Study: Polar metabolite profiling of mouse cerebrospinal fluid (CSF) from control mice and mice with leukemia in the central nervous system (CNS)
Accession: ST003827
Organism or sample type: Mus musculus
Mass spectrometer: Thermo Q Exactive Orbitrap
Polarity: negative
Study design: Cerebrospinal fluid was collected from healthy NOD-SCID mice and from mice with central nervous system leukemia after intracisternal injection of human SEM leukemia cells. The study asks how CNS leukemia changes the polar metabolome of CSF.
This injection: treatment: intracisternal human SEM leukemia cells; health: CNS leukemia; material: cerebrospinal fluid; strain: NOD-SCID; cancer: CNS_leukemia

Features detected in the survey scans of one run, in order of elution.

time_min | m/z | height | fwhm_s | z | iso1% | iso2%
3.62 | 168.966 | 9.5e5 | 27 | - | - | -
3.62 | 293.078 | 7.9e5 | 10 | - | - | -
3.62 | 149.993 | 6.6e5 | 6 | - | - | -
3.62 | 105.022 | 5.1e5 | 6 | - | - | -
3.62 | 81.046 | 4.5e5 | 8 | - | - | -
3.65 | 153.992 | 4.2e6 | 14 | - | - | -
3.65 | 521.967 | 3.2e6 | 15 | - | - | -
3.65 | 170.958 | 2.3e6 | 33 | - | - | -
3.65 | 274.985 | 1.8e6 | 18 | - | - | -
3.65 | 426.977 | 1.1e6 | 17 | - | - | -
3.65 | 216.933 | 1.1e6 | 21 | - | - | -
3.65 | 155.035 | 7.4e5 | 59 | - | - | -
3.65 | 257.995 | 6.9e5 | 3 | - | - | -
3.65 | 167.989 | 6.8e5 | 21 | - | - | -
3.65 | 844.896 | 6.7e5 | 13 | - | - | -
3.65 | 427.175 | 6.5e5 | 17 | - | - | -
3.65 | 141.955 | 5.8e5 | 6 | - | - | -
3.67 | 854.887 | 3.5e6 | 27 | - | - | -
3.67 | 522.959 | 1.9e6 | 12 | - | - | -
3.67 | 229.954 | 1.2e6 | 14 | - | - | -
3.67 | 856.884 | 9.8e5 | 19 | - | - | -
3.67 | 430.941 | 8.4e5 | 14 | - | - | -
3.67 | 308.960 | 7.4e5 | 13 | - | - | -
3.67 | 127.972 | 7.4e5 | 21 | - | - | -
3.67 | 169.008 | 6.6e5 | 17 | - | - | -
3.67 | 209.009 | 6.5e5 | 6 | - | - | -
3.67 | 231.955 | 5.4e5 | 10 | - | - | -
3.67 | 108.995 | 5.1e5 | 6 | - | - | -
3.67 | 293.953 | 4.7e5 | 14 | - | - | -
3.67 | 335.947 | 4.5e5 | 14 | - | - | -
3.69 | 426.908 | 3.6e6 | 28 | - | - | -
3.69 | 294.961 | 3.3e6 | 44 | - | - | -
3.70 | 111.056 | 3.5e6 | 14 | - | - | -
3.70 | 73.029 | 2.3e6 | 8 | - | - | -
3.70 | 261.959 | 1.6e6 | 24 | - | - | -
3.70 | 367.971 | 1.3e6 | 29 | - | - | -
3.70 | 154.070 | 7.9e5 | 16 | - | - | -
3.70 | 94.996 | 7.2e5 | 6 | - | - | -
3.70 | 184.979 | 7.2e5 | 11 | - | - | -
3.70 | 134.007 | 5.4e5 | 6 | - | - | -
3.70 | 299.041 | 4.5e5 | 5 | - | - | -
3.72 | 430.928 | 2.8e6 | 26 | - | - | -
3.72 | 290.957 | 6.2e5 | 9 | - | - | -
3.72 | 145.014 | 3.0e6 | 57 | - | - | -
3.72 | 340.954 | 2.9e6 | 35 | - | - | -
3.72 | 139.964 | 8.3e5 | 11 | - | - | -
3.72 | 426.704 | 7.6e5 | 14 | - | - | -
3.72 | 187.960 | 6.6e5 | 9 | - | - | -
3.72 | 295.964 | 6.4e5 | 5 | - | - | -
3.72 | 151.993 | 5.5e5 | 76 | - | - | -
3.75 | 291.957 | 3.3e6 | 41 | - | - | -
3.75 | 426.968 | 3.3e6 | 25 | - | - | -
3.75 | 152.971 | 2.5e6 | 40 | - | - | -
3.75 | 267.032 | 1.8e6 | 8 | - | - | -
3.75 | 179.991 | 1.0e6 | 21 | - | - | -
3.75 | 341.957 | 8.4e5 | 3 | - | - | -
3.75 | 106.736 | 8.3e5 | 25 | - | - | -
3.75 | 448.919 | 7.8e5 | 24 | - | - | -
3.75 | 169.062 | 7.6e5 | 17 | - | - | -
3.75 | 113.960 | 7.5e5 | 11 | - | - | -
3.75 | 285.043 | 6.3e5 | 3 | - | - | -
3.75 | 302.967 | 6.1e5 | 9 | - | - | -
3.75 | 230.962 | 4.9e5 | 9 | - | - | -
3.78 | 87.009 | 2.4e6 | 14 | - | - | -
3.78 | 102.028 | 1.5e6 | 11 | - | - | -
3.78 | 532.977 | 6.9e5 | 6 | - | - | -
3.80 | 618.957 | 4.7e6 | 24 | - | - | -
3.80 | 339.961 | 2.6e6 | 26 | - | - | -
3.80 | 394.758 | 1.2e6 | 14 | - | - | -
3.80 | 824.911 | 5.2e6 | 38 | - | - | -
3.80 | 156.959 | 5.1e6 | 43 | - | - | -
3.80 | 293.968 | 3.2e6 | 27 | - | - | -
3.80 | 127.004 | 2.3e6 | 19 | - | - | -
3.80 | 153.007 | 1.7e6 | 24 | - | - | -
3.80 | 153.989 | 1.4e6 | 14 | - | - | -
3.80 | 156.966 | 1.3e6 | 19 | - | - | -
3.80 | 855.889 | 1.2e6 | 22 | - | - | -
3.80 | 229.035 | 1.2e6 | 14 | - | - | -
3.80 | 211.073 | 1.0e6 | 16 | - | - | -
3.80 | 105.022 | 9.6e5 | 8 | - | - | -
3.83 | 106.996 | 5.1e6 | 8 | - | - | -
3.83 | 289.954 | 4.6e6 | 32 | - | - | -
3.83 | 136.004 | 2.9e6 | 35 | - | - | -
3.83 | 255.063 | 2.2e6 | 5 | - | - | -
3.83 | 167.005 | 1.8e6 | 6 | - | - | -
3.83 | 83.014 | 1.7e6 | 14 | - | - | -
3.83 | 185.960 | 1.6e6 | 22 | - | - | -
3.83 | 184.062 | 1.2e6 | 11 | - | - | -
3.83 | 155.963 | 1.2e6 | 9 | - | - | -
3.85 | 348.012 | 5.5e5 | 13 | - | - | -
3.86 | 212.965 | 4.3e6 | 21 | - | - | -
3.86 | 178.988 | 8.8e5 | 6 | - | - | -
3.86 | 323.982 | 7.6e5 | 5 | - | - | -
3.87 | 384.944 | 1.5e6 | 36 | - | - | -
3.88 | 395.175 | 2.5e6 | 11 | - | - | -
3.88 | 394.763 | 1.6e6 | 7 | - | - | -
3.88 | 115.004 | 1.4e6 | 14 | - | - | -
3.88 | 156.996 | 1.1e6 | 6 | - | - | -
3.88 | 620.954 | 1.1e6 | 5 | - | - | -
3.88 | 185.046 | 1.0e6 | 6 | - | - | -
3.88 | 125.024 | 7.9e5 | 6 | - | - | -
3.91 | 142.963 | 3.0e6 | 52 | - | - | -
3.91 | 128.964 | 1.4e6 | 25 | - | - | -
3.94 | 245.039 | 6.8e5 | 10 | - | - | -
3.96 | 230.947 | 2.8e6 | 32 | - | - | -
3.96 | 82.996 | 2.3e6 | 40 | - | - | -
3.96 | 257.873 | 1.8e6 | 11 | - | - | -
3.96 | 154.995 | 1.5e6 | 13 | - | - | -
3.99 | 154.996 | 2.7e6 | 6 | - | - | -
3.99 | 395.170 | 2.6e6 | 10 | - | - | -
3.99 | 348.012 | 1.4e6 | 22 | - | - | -
3.99 | 228.008 | 1.3e6 | 4 | - | - | -
3.99 | 259.963 | 1.1e6 | 3 | - | - | -
3.99 | 243.985 | 8.4e5 | 5 | - | - | -
4.01 | 395.023 | 1.2e6 | 5 | - | - | -
4.01 | 229.016 | 1.1e6 | 5 | - | - | -
4.01 | 241.974 | 1.0e6 | 5 | - | - | -
4.04 | 155.966 | 3.2e6 | 47 | - | - | -
4.04 | 262.983 | 2.1e6 | 3 | - | - | -
4.04 | 258.004 | 1.5e6 | 10 | - | - | -
4.04 | 234.970 | 1.4e6 | 7 | - | - | -
4.04 | 168.046 | 1.3e6 | 6 | - | - | -
4.04 | 243.990 | 1.2e6 | 3 | - | - | -
4.07 | 258.093 | 3.2e6 | 5 | - | - | -
4.07 | 261.974 | 2.5e6 | 10 | - | - | -
4.07 | 138.968 | 2.0e6 | 13 | - | - | -
4.07 | 310.977 | 1.4e6 | 16 | - | - | -
4.07 | 305.979 | 1.2e6 | 13 | - | - | -
4.09 | 619.959 | 1.6e6 | 30 | - | - | -
4.09 | 394.901 | 1.3e6 | 5 | - | - | -
4.12 | 111.994 | 3.0e6 | 19 | - | - | -
4.12 | 416.948 | 2.5e6 | 30 | - | - | -
4.12 | 212.965 | 2.4e6 | 11 | - | - | -
4.12 | 383.952 | 2.3e6 | 9 | - | - | -
4.12 | 322.989 | 1.4e6 | 5 | - | - | -
4.12 | 91.700 | 1.3e6 | 16 | - | - | -
4.15 | 812.922 | 4.0e6 | 38 | - | - | -
4.15 | 181.992 | 3.2e6 | 46 | - | - | -
4.15 | 394.763 | 2.9e6 | 5 | - | - | -
4.15 | 123.009 | 2.9e6 | 41 | - | - | -
4.15 | 147.030 | 1.5e6 | 11 | - | - | -
4.15 | 189.979 | 1.4e6 | 8 | - | - | -
4.15 | 303.007 | 1.4e6 | 6 | - | - | -
4.15 | 233.977 | 1.2e6 | 5 | - | - | -
4.15 | 854.887 | 1.2e6 | 9 | - | - | -
4.17 | 395.175 | 4.6e6 | 34 | - | - | -
4.17 | 257.875 | 2.5e6 | 9 | - | - | -
4.17 | 201.021 | 2.5e6 | 19 | - | - | -
4.17 | 128.035 | 1.7e6 | 17 | - | - | -
4.20 | 124.987 | 3.7e6 | 68 | - | - | -
4.20 | 153.988 | 2.7e6 | 16 | - | - | -
4.20 | 189.992 | 2.5e6 | 14 | - | - | -
4.20 | 134.007 | 2.5e6 | 21 | - | - | -
4.20 | 108.004 | 2.3e6 | 13 | - | - | -
4.20 | 198.002 | 2.3e6 | 13 | - | - | -
4.20 | 156.001 | 1.9e6 | 11 | - | - | -
4.20 | 170.958 | 1.7e6 | 11 | - | - | -
4.20 | 261.990 | 1.6e6 | 7 | - | - | -
4.23 | 205.974 | 2.4e6 | 35 | - | - | -
4.23 | 185.961 | 1.6e6 | 17 | - | - | -
4.25 | 234.970 | 2.3e6 | 12 | - | - | -
4.27 | 395.182 | 1.7e6 | 8 | - | - | -
4.27 | 306.842 | 6.1e5 | 19 | - | - | -
4.28 | 394.751 | 4.3e6 | 20 | - | - | -
4.28 | 258.091 | 4.2e6 | 14 | - | - | -
4.28 | 302.015 | 1.6e6 | 9 | - | - | -
4.30 | 197.977 | 5.2e6 | 28 | - | - | -
4.30 | 394.924 | 4.0e6 | 27 | - | - | -
4.30 | 256.974 | 3.3e6 | 6 | - | - | -
4.30 | 257.959 | 3.0e6 | 6 | - | - | -
4.30 | 88.106 | 1.9e6 | 6 | - | - | -
4.33 | 201.002 | 4.7e6 | 30 | - | - | -
4.36 | 154.996 | 4.7e6 | 22 | - | - | -
4.36 | 309.993 | 1.6e6 | 7 | - | - | -
4.36 | 226.009 | 1.5e6 | 5 | - | - | -
4.38 | 394.761 | 4.0e6 | 14 | - | - | -
4.38 | 306.967 | 4.0e6 | 6 | - | - | -
4.38 | 228.008 | 1.3e6 | 4 | - | - | -
4.38 | 307.129 | 1.2e6 | 6 | - | - | -
4.41 | 164.018 | 5.4e6 | 97 | - | - | -
4.41 | 202.987 | 3.0e6 | 21 | - | - | -
4.41 | 198.002 | 2.9e6 | 6 | - | - | -
4.41 | 222.982 | 2.8e6 | 8 | - | - | -
4.41 | 259.963 | 1.9e6 | 6 | - | - | -
4.44 | 261.974 | 3.9e6 | 9 | - | - | -
4.44 | 322.989 | 1.2e6 | 5 | - | - | -
4.46 | 123.994 | 5.1e6 | 49 | - | - | -
4.46 | 258.094 | 4.1e6 | 15 | - | - | -
4.46 | 212.984 | 4.1e6 | 40 | - | - | -
4.46 | 257.873 | 4.1e6 | 15 | - | - | -
4.46 | 257.959 | 3.6e6 | 3 | - | - | -
4.46 | 201.021 | 3.2e6 | 13 | - | - | -
4.46 | 112.987 | 3.0e6 | 46 | - | - | -
4.46 | 88.105 | 2.2e6 | 13 | - | - | -
4.49 | 82.996 | 2.2e6 | 11 | - | - | -
4.49 | 243.990 | 1.4e6 | 5 | - | - | -
4.49 | 138.002 | 1.2e6 | 9 | - | - | -
4.52 | 824.911 | 2.6e6 | 8 | - | - | -
4.52 | 230.994 | 2.3e6 | 11 | - | - | -
4.52 | 416.947 | 1.8e6 | 13 | - | - | -
4.52 | 293.968 | 1.7e6 | 14 | - | - | -
4.52 | 156.002 | 1.5e6 | 9 | - | - | -
4.52 | 89.024 | 1.5e6 | 6 | - | - | -
4.52 | 348.012 | 1.4e6 | 9 | - | - | -
4.54 | 258.004 | 3.6e6 | 9 | - | - | -
4.54 | 233.977 | 2.0e6 | 7 | - | - | -
4.54 | 189.992 | 1.7e6 | 13 | - | - | -
4.56 | 394.916 | 2.8e6 | 16 | - | - | -
4.57 | 123.986 | 3.1e6 | 46 | - | - | -
4.57 | 229.016 | 2.1e6 | 4 | - | - | -
4.57 | 91.700 | 1.7e6 | 25 | - | - | -
4.59 | 262.983 | 3.3e6 | 4 | - | - | -
4.61 | 307.004 | 2.5e6 | 10 | - | - | -
4.62 | 257.959 | 3.6e6 | 7 | - | - | -
4.65 | 395.996 | 3.5e6 | 13 | - | - | -
4.65 | 138.991 | 3.0e6 | 14 | - | - | -
4.65 | 243.985 | 2.9e6 | 6 | - | - | -
4.65 | 416.948 | 1.9e6 | 3 | - | - | -
4.65 | 322.989 | 1.5e6 | 3 | - | - | -
4.65 | 241.974 | 1.3e6 | 5 | - | - | -
4.65 | 270.998 | 1.2e6 | 5 | - | - | -
4.67 | 258.093 | 4.7e6 | 8 | - | - | -
4.67 | 228.979 | 3.8e6 | 6 | - | - | -
4.67 | 812.923 | 3.0e6 | 16 | - | - | -
4.67 | 214.995 | 2.4e6 | 29 | - | - | -
4.70 | 134.007 | 3.2e6 | 41 | - | - | -
4.70 | 258.004 | 2.8e6 | 6 | - | - | -
4.70 | 94.981 | 2.5e6 | 8 | - | - | -
4.70 | 212.018 | 2.0e6 | 13 | - | - | -
4.72 | 258.999 | 8.3e5 | 10 | - | - | -
4.72 | 309.993 | 6.3e5 | 11 | - | - | -
4.73 | 200.013 | 2.5e6 | 14 | - | - | -
4.75 | 168.984 | 5.2e6 | 92 | - | - | -
4.75 | 82.996 | 2.3e6 | 8 | - | - | -
4.75 | 302.015 | 1.5e6 | 17 | - | - | -
4.78 | 258.092 | 5.0e6 | 17 | - | - | -
4.78 | 94.996 | 4.4e6 | 17 | - | - | -
4.78 | 225.997 | 3.9e6 | 17 | - | - | -
4.78 | 395.053 | 2.1e6 | 3 | - | - | -
4.78 | 258.028 | 1.7e6 | 3 | - | - | -
4.78 | 243.990 | 1.5e6 | 5 | - | - | -
4.81 | 257.959 | 4.4e6 | 7 | - | - | -
4.81 | 262.983 | 3.6e6 | 5 | - | - | -
4.81 | 205.974 | 2.9e6 | 16 | - | - | -
4.81 | 257.955 | 2.4e6 | 5 | - | - | -
4.81 | 91.700 | 2.0e6 | 8 | - | - | -
4.81 | 270.997 | 1.4e6 | 7 | - | - | -
4.82 | 256.974 | 3.2e6 | 22 | - | - | -
4.82 | 226.009 | 1.8e6 | 5 | - | - | -
4.82 | 263.991 | 5.5e5 | 6 | - | - | -
4.83 | 791.017 | 4.3e6 | 16 | - | - | -
4.83 | 154.996 | 4.1e6 | 14 | - | - | -
4.83 | 75.009 | 4.1e6 | 44 | - | - | -
4.83 | 258.004 | 3.1e6 | 3 | - | - | -
4.83 | 178.987 | 2.7e6 | 11 | - | - | -
4.83 | 234.970 | 2.6e6 | 13 | - | - | -
4.85 | 258.999 | 8.1e5 | 8 | - | - | -
4.86 | 307.129 | 1.5e6 | 3 | - | - | -
4.88 | 261.600 | 1.6e6 | 109 | - | - | -
4.89 | 101.024 | 4.0e6 | 21 | - | - | -
4.89 | 257.874 | 3.7e6 | 7 | - | - | -
4.89 | 232.986 | 3.6e6 | 10 | - | - | -
4.89 | 123.986 | 3.4e6 | 17 | - | - | -
4.89 | 128.035 | 3.0e6 | 17 | - | - | -
4.89 | 261.990 | 2.0e6 | 8 | - | - | -
4.89 | 395.055 | 2.0e6 | 3 | - | - | -
4.91 | 812.922 | 3.9e6 | 11 | - | - | -
4.91 | 87.009 | 3.8e6 | 16 | - | - | -
4.91 | 791.000 | 3.4e6 | 14 | - | - | -
4.91 | 394.916 | 3.0e6 | 16 | - | - | -
4.91 | 153.988 | 2.4e6 | 8 | - | - | -
4.94 | 214.987 | 3.4e6 | 14 | - | - | -
4.94 | 286.972 | 2.0e6 | 5 | - | - | -
4.94 | 394.825 | 1.6e6 | 5 | - | - | -
4.96 | 396.934 | 1.4e6 | 8 | - | - | -
4.96 | 156.001 | 2.4e6 | 19 | - | - | -
4.96 | 228.996 | 2.0e6 | 10 | - | - | -
4.96 | 226.009 | 2.0e6 | 10 | - | - | -
4.96 | 88.108 | 1.7e6 | 13 | - | - | -
4.96 | 241.974 | 1.4e6 | 5 | - | - | -
4.98 | 305.970 | 5.3e6 | 32 | - | - | -
4.98 | 261.592 | 1.2e6 | 106 | - | - | -
4.98 | 306.842 | 7.3e5 | 21 | - | - | -
4.99 | 201.021 | 3.1e6 | 13 | - | - | -
4.99 | 395.023 | 2.8e6 | 5 | - | - | -
4.99 | 309.993 | 1.7e6 | 4 | - | - | -
4.99 | 278.998 | 1.6e6 | 10 | - | - | -
5.02 | 225.997 | 3.8e6 | 5 | - | - | -
5.02 | 258.004 | 2.9e6 | 10 | - | - | -
5.02 | 233.977 | 1.9e6 | 6 | - | - | -
5.06 | 307.004 | 3.1e6 | 41 | - | - | -
5.07 | 94.996 | 2.9e6 | 8 | - | - | -
5.07 | 243.990 | 1.8e6 | 8 | - | - | -
5.10 | 164.989 | 4.1e6 | 33 | - | - | -
5.10 | 111.994 | 4.0e6 | 13 | - | - | -
5.10 | 174.099 | 2.0e6 | 6 | - | - | -
5.12 | 303.007 | 5.8e5 | 14 | - | - | -
5.12 | 257.959 | 5.4e6 | 3 | - | - | -
5.12 | 201.002 | 3.2e6 | 40 | - | - | -
5.12 | 812.923 | 2.4e6 | 11 | - | - | -
5.12 | 259.963 | 1.9e6 | 6 | - | - | -
5.15 | 175.010 | 4.9e6 | 49 | - | - | -
5.15 | 257.870 | 4.9e6 | 8 | - | - | -
5.15 | 91.040 | 3.5e6 | 13 | - | - | -
5.15 | 232.993 | 3.0e6 | 11 | - | - | -
5.15 | 305.978 | 2.0e6 | 17 | - | - | -
5.18 | 395.008 | 5.3e6 | 81 | - | - | -
5.18 | 262.983 | 4.1e6 | 5 | - | - | -
5.18 | 275.013 | 2.1e6 | 5 | - | - | -
5.18 | 302.015 | 2.0e6 | 6 | - | - | -
5.18 | 229.016 | 1.9e6 | 8 | - | - | -
5.19 | 348.012 | 2.2e6 | 22 | - | - | -
5.20 | 171.015 | 5.6e6 | 100 | - | - | -
5.23 | 262.989 | 4.8e6 | 8 | - | - | -
5.23 | 394.752 | 4.8e6 | 4 | - | - | -
5.23 | 154.996 | 4.7e6 | 44 | - | - | -
5.23 | 201.021 | 3.2e6 | 25 | - | - | -
5.23 | 198.002 | 3.1e6 | 6 | - | - | -
5.23 | 230.995 | 3.0e6 | 29 | - | - | -
5.23 | 258.027 | 2.6e6 | 5 | - | - | -
5.23 | 261.989 | 2.4e6 | 8 | - | - | -
5.23 | 226.009 | 2.3e6 | 6 | - | - | -
5.23 | 184.023 | 2.0e6 | 10 | - | - | -
5.26 | 306.967 | 5.5e6 | 7 | - | - | -
5.26 | 232.986 | 3.5e6 | 13 | - | - | -
5.26 | 160.489 | 2.1e6 | 6 | - | - | -
5.26 | 394.875 | 2.0e6 | 8 | - | - | -
5.26 | 307.130 | 1.7e6 | 5 | - | - | -
5.28 | 258.096 | 2.7e6 | 6 | - | - | -
5.28 | 310.977 | 2.5e6 | 12 | - | - | -
5.28 | 257.955 | 2.2e6 | 4 | - | - | -
5.30 | 303.984 | 6.1e5 | 6 | - | - | -
5.31 | 177.979 | 4.0e6 | 8 | - | - | -
5.31 | 128.035 | 1.9e6 | 6 | - | - | -
5.33 | 791.000 | 4.8e6 | 25 | - | - | -
5.33 | 259.970 | 4.2e6 | 63 | - | - | -
5.33 | 88.108 | 3.0e6 | 8 | - | - | -
5.33 | 228.008 | 2.4e6 | 21 | - | - | -
5.33 | 259.963 | 2.1e6 | 3 | - | - | -
5.33 | 243.990 | 1.7e6 | 16 | - | - | -
5.36 | 129.019 | 4.9e6 | 19 | - | - | -
5.36 | 212.984 | 4.1e6 | 33 | - | - | -
5.36 | 243.985 | 2.1e6 | 4 | - | - | -
5.36 | 309.993 | 1.4e6 | 14 | - | - | -
5.39 | 201.002 | 4.2e6 | 24 | - | - | -
5.39 | 270.997 | 3.9e6 | 8 | - | - | -
5.39 | 174.002 | 3.2e6 | 25 | - | - | -
5.39 | 156.001 | 3.1e6 | 8 | - | - | -
5.39 | 234.970 | 2.3e6 | 3 | - | - | -
5.41 | 261.973 | 5.3e6 | 14 | - | - | -
5.41 | 175.010 | 4.8e6 | 30 | - | - | -
5.41 | 226.009 | 3.5e6 | 4 | - | - | -
5.41 | 184.023 | 2.2e6 | 6 | - | - | -
5.41 | 200.013 | 2.2e6 | 10 | - | - | -
5.44 | 228.979 | 5.4e6 | 14 | - | - | -
5.44 | 134.007 | 1.6e6 | 6 | - | - | -
5.47 | 394.901 | 3.3e6 | 5 | - | - | -
5.47 | 111.994 | 3.0e6 | 6 | - | - | -
5.47 | 310.977 | 1.8e6 | 16 | - | - | -
5.49 | 795.939 | 5.1e6 | 73 | - | - | -
5.49 | 257.959 | 4.2e6 | 14 | - | - | -
5.49 | 262.983 | 3.5e6 | 3 | - | - | -
5.49 | 153.988 | 3.4e6 | 16 | - | - | -
5.49 | 138.968 | 1.5e6 | 6 | - | - | -
5.49 | 233.977 | 1.4e6 | 6 | - | - | -
5.52 | 232.986 | 4.0e6 | 5 | - | - | -
5.52 | 232.993 | 3.3e6 | 7 | - | - | -
5.52 | 394.879 | 2.5e6 | 6 | - | - | -
5.54 | 395.015 | 3.0e6 | 32 | - | - | -
5.55 | 394.761 | 4.9e6 | 4 | - | - | -
5.55 | 257.873 | 4.0e6 | 4 | - | - | -
5.55 | 225.997 | 3.6e6 | 5 | - | - | -
5.55 | 124.987 | 3.4e6 | 8 | - | - | -
5.55 | 177.979 | 3.3e6 | 21 | - | - | -
5.55 | 139.985 | 3.2e6 | 24 | - | - | -
5.55 | 395.942 | 3.1e6 | 6 | - | - | -
5.55 | 123.986 | 2.4e6 | 10 | - | - | -
5.57 | 162.002 | 5.4e6 | 30 | - | - | -
5.57 | 88.105 | 3.6e6 | 79 | - | - | -
5.57 | 302.015 | 1.6e6 | 10 | - | - | -
5.60 | 345.002 | 3.1e6 | 44 | - | - | -
5.60 | 229.016 | 2.6e6 | 4 | - | - | -
5.60 | 78.906 | 2.3e6 | 105 | - | - | -
5.60 | 134.007 | 2.1e6 | 8 | - | - | -
5.60 | 305.978 | 1.8e6 | 10 | - | - | -
5.63 | 200.013 | 2.4e6 | 6 | - | - | -
5.63 | 307.129 | 1.2e6 | 8 | - | - | -
5.65 | 257.870 | 5.3e6 | 8 | - | - | -
5.65 | 87.995 | 5.0e6 | 62 | - | - | -
5.65 | 94.996 | 3.0e6 | 8 | - | - | -
5.65 | 128.035 | 2.5e6 | 6 | - | - | -
5.65 | 243.990 | 1.4e6 | 6 | - | - | -
5.68 | 88.107 | 3.2e6 | 70 | - | - | -
5.68 | 198.002 | 3.2e6 | 8 | - | - | -
5.68 | 174.002 | 2.1e6 | 13 | - | - | -
5.70 | 348.012 | 1.0e6 | 13 | - | - | -
5.70 | 278.983 | 3.9e6 | 61 | - | - | -
5.70 | 234.970 | 2.7e6 | 4 | - | - | -
5.70 | 261.990 | 1.9e6 | 5 | - | - | -
5.72 | 689.027 | 2.0e6 | 11 | - | - | -
